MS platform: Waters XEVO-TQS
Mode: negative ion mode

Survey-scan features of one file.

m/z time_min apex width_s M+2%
283.404 5.00 2.2e6 29 -
235.763 5.00 2.1e6 12 -
155.267 5.00 2.1e6 20 -
223.724 5.00 2.0e6 33 -
296.531 5.00 1.8e6 41 -
218.729 5.00 1.8e6 16 -
277.193 5.00 1.7e6 10 -
225.389 5.00 1.4e6 18 -
292.945 5.03 5.2e6 12 -
203.680 5.03 4.1e6 75 -
203.873 5.03 3.5e6 80 -
233.201 5.03 2.7e6 43 -
236.467 5.03 2.6e6 24 -
236.339 5.03 2.5e6 18 -
235.058 5.03 2.2e6 41 -
213.222 5.03 2.1e6 12 -
325.730 5.03 2.0e6 24 -
313.243 5.03 1.4e6 12 -
206.178 5.06 3.7e6 65 -
223.852 5.06 2.6e6 14 -
297.299 5.06 2.4e6 20 -
205.409 5.10 3.3e6 73 -
154.819 5.10 2.9e6 12 -
207.651 5.10 2.5e6 16 -
189.912 5.10 1.8e6 14 -
297.363 5.10 1.7e6 16 -
234.674 5.13 2.8e6 43 -
206.754 5.13 2.7e6 16 -
214.951 5.13 2.4e6 16 -
294.930 5.13 2.1e6 51 -
206.882 5.13 1.3e6 10 -
205.474 5.17 3.7e6 53 -
297.684 5.17 2.6e6 24 -
155.011 5.17 2.4e6 51 -
206.306 5.17 2.3e6 63 -
310.682 5.17 2.3e6 22 -
296.467 5.17 2.2e6 20 -
324.641 5.17 2.0e6 22 -
125.809 5.17 1.9e6 24 -
230.896 5.17 1.9e6 10 -
312.795 5.17 1.6e6 14 -
205.602 5.20 4.1e6 71 -
283.148 5.20 3.2e6 53 -
310.810 5.20 3.0e6 24 -
314.140 5.20 2.1e6 27 -
295.250 5.20 2.0e6 16 -
125.745 5.20 1.9e6 14 -
295.378 5.20 1.8e6 22 -
295.506 5.20 1.6e6 16 -
340.777 5.20 1.5e6 10 -
313.179 5.20 1.5e6 12 -
313.884 5.23 2.7e6 39 -
254.909 5.23 2.7e6 18 -
311.258 5.23 2.5e6 16 -
123.951 5.23 2.3e6 80 -
334.950 5.23 2.3e6 35 -
214.759 5.23 2.3e6 29 -
276.681 5.23 2.2e6 43 -
223.404 5.23 2.1e6 12 -
124.079 5.23 2.0e6 65 -
206.050 5.27 4.5e6 27 -
203.937 5.27 4.3e6 57 -
206.114 5.27 3.6e6 57 -
203.745 5.27 3.2e6 88 -
203.424 5.27 3.0e6 71 -
232.369 5.27 2.7e6 31 -
282.892 5.27 2.1e6 20 -
311.515 5.27 1.7e6 12 -
225.773 5.27 1.6e6 18 -
205.986 5.30 4.0e6 108 -
212.582 5.30 2.7e6 33 -
96.989 5.30 2.7e6 18 -
137.784 5.30 2.7e6 16 -
208.163 5.30 1.6e6 22 -
224.620 5.30 1.6e6 18 -
205.666 5.34 4.3e6 94 -
123.823 5.34 2.1e6 24 -
218.921 5.34 2.1e6 29 -
277.001 5.34 2.1e6 8 -
154.883 5.34 2.0e6 14 -
223.532 5.37 2.9e6 22 -
123.759 5.37 2.6e6 35 -
214.631 5.37 2.1e6 20 -
283.660 5.37 2.1e6 14 -
218.793 5.40 2.7e6 20 -
335.078 5.40 2.5e6 16 -
123.887 5.40 2.5e6 47 -
312.731 5.40 2.4e6 20 -
283.596 5.40 1.9e6 51 -
310.874 5.44 3.6e6 18 -
223.660 5.44 3.5e6 33 -
203.809 5.44 3.5e6 86 -
204.065 5.44 3.2e6 77 -
218.857 5.44 3.0e6 24 -
313.371 5.44 2.4e6 16 -
119.853 5.44 2.2e6 27 -
180.819 5.44 2.0e6 14 -
324.577 5.44 1.6e6 14 -
61.701 5.47 1.3e7 116 -
213.222 5.47 3.6e6 18 -
204.193 5.47 3.1e6 63 -
123.695 5.47 3.0e6 35 -
255.293 5.47 2.6e6 18 -
120.109 5.47 1.9e6 12 -
205.345 5.47 1.9e6 14 -
221.931 5.47 1.6e6 18 -
290.832 5.51 6.0e6 10 -
315.548 5.51 2.9e6 43 -
235.122 5.51 2.8e6 20 -
94.492 5.51 2.5e6 35 -
219.113 5.51 2.3e6 22 -
280.843 5.51 2.3e6 31 -
313.628 5.51 2.2e6 35 -
61.765 5.54 1.4e7 116 -
61.573 5.54 1.0e7 96 -
61.509 5.54 7.9e6 92 -
291.472 5.54 7.3e6 8 -
291.280 5.54 6.5e6 12 -
291.024 5.54 6.4e6 10 -
291.216 5.54 6.3e6 12 -
291.088 5.54 5.8e6 16 -
291.344 5.54 5.7e6 14 -
290.960 5.54 5.6e6 14 -
205.538 5.54 5.3e6 65 -
291.536 5.54 4.6e6 8 -
290.896 5.54 4.3e6 20 -
61.381 5.54 4.0e6 67 -
290.768 5.54 3.9e6 20 -
290.704 5.54 3.8e6 10 -
280.779 5.54 3.8e6 20 -
291.600 5.54 3.4e6 8 -
311.066 5.54 3.0e6 75 -
281.035 5.54 2.8e6 18 -
207.779 5.54 2.8e6 22 -
206.242 5.54 2.6e6 88 -
207.971 5.54 2.5e6 33 -
138.297 5.54 2.3e6 22 -
291.152 5.57 6.5e6 18 -
277.193 5.57 3.5e6 27 -
219.177 5.57 3.0e6 29 -
313.499 5.57 2.5e6 73 -
315.613 5.57 2.5e6 16 -
234.482 5.57 2.3e6 29 -
292.625 5.57 2.1e6 22 -
313.051 5.57 2.0e6 16 -
223.788 5.61 2.8e6 35 -
339.240 5.61 2.3e6 14 -
315.292 5.61 2.1e6 29 -
315.420 5.61 2.0e6 37 -
225.389 5.61 2.0e6 29 -
178.834 5.61 2.0e6 12 -
119.789 5.61 1.9e6 14 -
126.001 5.61 1.9e6 33 -
313.243 5.61 1.8e6 22 -
302.742 5.61 1.8e6 16 -
277.001 5.64 4.9e6 8 -
213.094 5.64 4.7e6 16 -
277.065 5.64 4.3e6 27 -
276.937 5.64 4.3e6 20 -
277.129 5.64 4.0e6 10 -
276.809 5.64 3.9e6 18 -
225.453 5.64 2.5e6 22 -
235.186 5.64 2.4e6 33 -
313.435 5.68 3.3e6 27 -
223.916 5.68 2.7e6 33 -
305.111 5.68 2.3e6 49 -
215.399 5.68 2.0e6 18 -
304.855 5.71 2.8e6 41 -
223.852 5.71 2.5e6 10 -
212.518 5.71 2.2e6 49 -
295.442 5.74 1.4e7 12 -
294.738 5.74 1.3e7 12 -
295.122 5.74 1.2e7 14 -
295.186 5.74 1.2e7 14 -
295.506 5.74 1.2e7 18 -
295.378 5.74 1.1e7 18 -
295.570 5.74 1.0e7 16 -
294.674 5.74 9.9e6 12 -
295.634 5.74 7.8e6 14 -
295.955 5.74 7.4e6 12 -
295.827 5.74 5.6e6 10 -
295.763 5.74 4.8e6 14 -
296.083 5.74 4.1e6 22 -
296.339 5.74 3.2e6 8 -
316.829 5.74 3.1e6 20 -
223.532 5.74 2.5e6 29 -
313.115 5.74 2.4e6 20 -
305.047 5.74 2.2e6 10 -
254.973 5.74 2.1e6 12 -
268.933 5.74 1.8e6 22 -
294.930 5.78 1.4e7 12 -
294.866 5.78 1.3e7 14 -
294.802 5.78 1.0e7 16 -
295.699 5.78 5.4e6 14 -
294.610 5.78 5.1e6 20 -
296.019 5.78 3.7e6 22 -
296.147 5.78 3.6e6 14 -
315.741 5.78 3.0e6 20 -
304.791 5.78 2.5e6 22 -
304.983 5.78 2.5e6 27 -
